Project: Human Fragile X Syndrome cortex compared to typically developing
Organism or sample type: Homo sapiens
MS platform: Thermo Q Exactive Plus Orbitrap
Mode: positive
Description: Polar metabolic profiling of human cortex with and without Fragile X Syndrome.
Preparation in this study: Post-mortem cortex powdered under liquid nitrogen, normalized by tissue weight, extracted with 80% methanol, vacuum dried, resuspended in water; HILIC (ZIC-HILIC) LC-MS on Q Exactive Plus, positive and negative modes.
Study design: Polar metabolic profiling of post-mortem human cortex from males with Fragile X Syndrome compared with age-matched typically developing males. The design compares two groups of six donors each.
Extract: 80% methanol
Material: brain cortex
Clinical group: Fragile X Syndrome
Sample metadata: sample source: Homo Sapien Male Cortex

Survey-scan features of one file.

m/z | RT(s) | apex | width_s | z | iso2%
120.091 | 354 | 6.6e5 | 10 | - | -
188.071 | 357 | 1.1e7 | 20 | 1 | -
291.070 | 357 | 7.4e6 | 33 | 1 | 1
205.097 | 357 | 5.7e6 | 19 | 1 | -
113.108 | 357 | 3.0e6 | 10 | - | -
146.060 | 357 | 6.6e5 | 19 | - | -
88.076 | 361 | 3.0e6 | 75 | - | -
138.055 | 361 | 2.7e6 | 9 | - | -
189.087 | 361 | 7.3e5 | 23 | 1 | -
138.055 | 366 | 3.0e6 | 14 | 1 | -
201.087 | 366 | 1.9e6 | 20 | 1 | -
176.038 | 366 | 1.4e6 | 19 | 1 | -
194.048 | 367 | 1.4e6 | 41 | 1 | 6
119.016 | 369 | 7.8e5 | 17 | - | -
282.120 | 372 | 1.5e6 | 19 | 1 | -
123.055 | 373 | 1.7e6 | 127 | - | -
186.076 | 373 | 9.5e5 | 39 | - | -
112.051 | 374 | 1.3e7 | 19 | 1 | -
266.075 | 374 | 1.6e6 | 25 | 1 | -
257.113 | 374 | 1.2e6 | 20 | 1 | -
487.178 | 376 | 3.9e6 | 16 | 1 | 3
244.093 | 376 | 3.5e6 | 19 | 1 | -
275.124 | 376 | 1.3e6 | 23 | 1 | -
114.066 | 377 | 4.3e6 | 78 | - | -
224.128 | 377 | 2.1e6 | 112 | 1 | -
171.113 | 377 | 1.6e6 | 131 | - | -
144.982 | 377 | 9.9e5 | 10 | - | -
204.087 | 379 | 1.7e6 | 41 | 1 | -
187.108 | 380 | 4.0e6 | 29 | 1 | -
113.108 | 380 | 3.2e6 | 26 | - | -
157.061 | 380 | 7.7e5 | 17 | - | -
114.092 | 380 | 7.1e5 | 194 | - | -
72.081 | 382 | 5.7e6 | 9 | - | -
203.139 | 382 | 5.0e6 | 22 | 1 | -
111.092 | 382 | 2.5e6 | 46 | - | -
139.123 | 382 | 2.5e6 | 43 | - | -
157.079 | 382 | 2.0e6 | 12 | 1 | -
155.154 | 382 | 1.5e6 | 17 | 1 | -
215.154 | 382 | 1.4e6 | 6 | 1 | -
104.107 | 382 | 1.0e6 | 6 | - | -
185.111 | 382 | 8.4e5 | 10 | - | -
104.071 | 386 | 1.2e6 | 30 | 1 | -
124.087 | 388 | 1.6e6 | 19 | 1 | -
72.081 | 389 | 1.5e7 | 7 | - | -
244.079 | 392 | 2.6e6 | 22 | 1 | -
104.071 | 392 | 1.2e6 | 7 | - | -
130.086 | 392 | 6.6e5 | 19 | - | -
234.077 | 393 | 2.6e6 | 25 | 1 | 5
152.057 | 393 | 2.1e6 | 7 | - | -
72.081 | 395 | 1.8e7 | 10 | 1 | -
113.108 | 395 | 2.9e6 | 7 | - | -
310.176 | 395 | 1.3e6 | 39 | - | -
250.051 | 395 | 9.7e5 | 77 | 1 | -
116.071 | 396 | 4.2e7 | 7 | - | -
212.095 | 396 | 1.6e7 | 134 | - | -
214.091 | 396 | 7.4e5 | 133 | 1 | -
175.023 | 396 | 7.0e5 | 17 | - | -
217.118 | 398 | 1.6e6 | 30 | 1 | -
631.123 | 398 | 7.8e5 | 16 | 1 | -
113.108 | 401 | 2.8e6 | 79 | - | -
98.985 | 402 | 1.1e6 | 96 | - | -
70.066 | 403 | 7.6e6 | 9 | - | -
136.076 | 403 | 6.9e5 | 6 | - | -
306.081 | 405 | 4.7e6 | 24 | 1 | -
322.055 | 405 | 2.5e6 | 24 | - | -
157.079 | 405 | 1.9e6 | 6 | - | -
215.154 | 405 | 1.2e6 | 6 | - | -
185.111 | 405 | 7.3e5 | 9 | - | -
284.099 | 406 | 4.9e6 | 20 | 1 | -
589.172 | 406 | 7.9e5 | 17 | 1 | -
116.066 | 406 | 6.2e5 | 22 | - | -
152.057 | 408 | 8.5e6 | 17 | 1 | -
116.067 | 408 | 1.2e6 | 23 | - | -
189.123 | 408 | 7.0e5 | 22 | 1 | -
198.089 | 409 | 6.2e6 | 20 | 1 | -
241.155 | 409 | 1.7e6 | 24 | 1 | -
170.092 | 411 | 1.1e7 | 33 | - | -
116.071 | 412 | 1.6e8 | 14 | 1 | -
162.112 | 412 | 1.8e7 | 6 | - | -
70.066 | 412 | 1.1e7 | 16 | 1 | -
117.074 | 412 | 9.2e6 | 14 | 1 | -
136.076 | 412 | 4.0e6 | 7 | - | -
74.097 | 412 | 3.8e6 | 25 | - | -
206.102 | 414 | 2.9e6 | 29 | - | -
88.076 | 415 | 2.7e6 | 20 | - | -
171.096 | 415 | 8.4e5 | 42 | 1 | -
162.112 | 419 | 5.3e7 | 7 | - | -
136.076 | 419 | 6.9e6 | 7 | - | -
165.055 | 419 | 5.5e6 | 10 | 1 | -
146.118 | 419 | 2.6e6 | 9 | - | -
111.092 | 419 | 1.4e6 | 13 | - | -
229.155 | 419 | 9.1e5 | 19 | 1 | -
182.081 | 421 | 1.7e7 | 17 | 1 | 1
123.044 | 421 | 2.7e6 | 17 | 1 | -
119.049 | 421 | 1.9e6 | 17 | 1 | -
163.054 | 421 | 1.7e6 | 52 | - | -
147.044 | 421 | 1.6e6 | 17 | 1 | -
91.055 | 421 | 1.4e6 | 20 | 1 | -
213.098 | 421 | 1.4e6 | 131 | - | -
146.165 | 421 | 6.9e5 | 59 | - | -
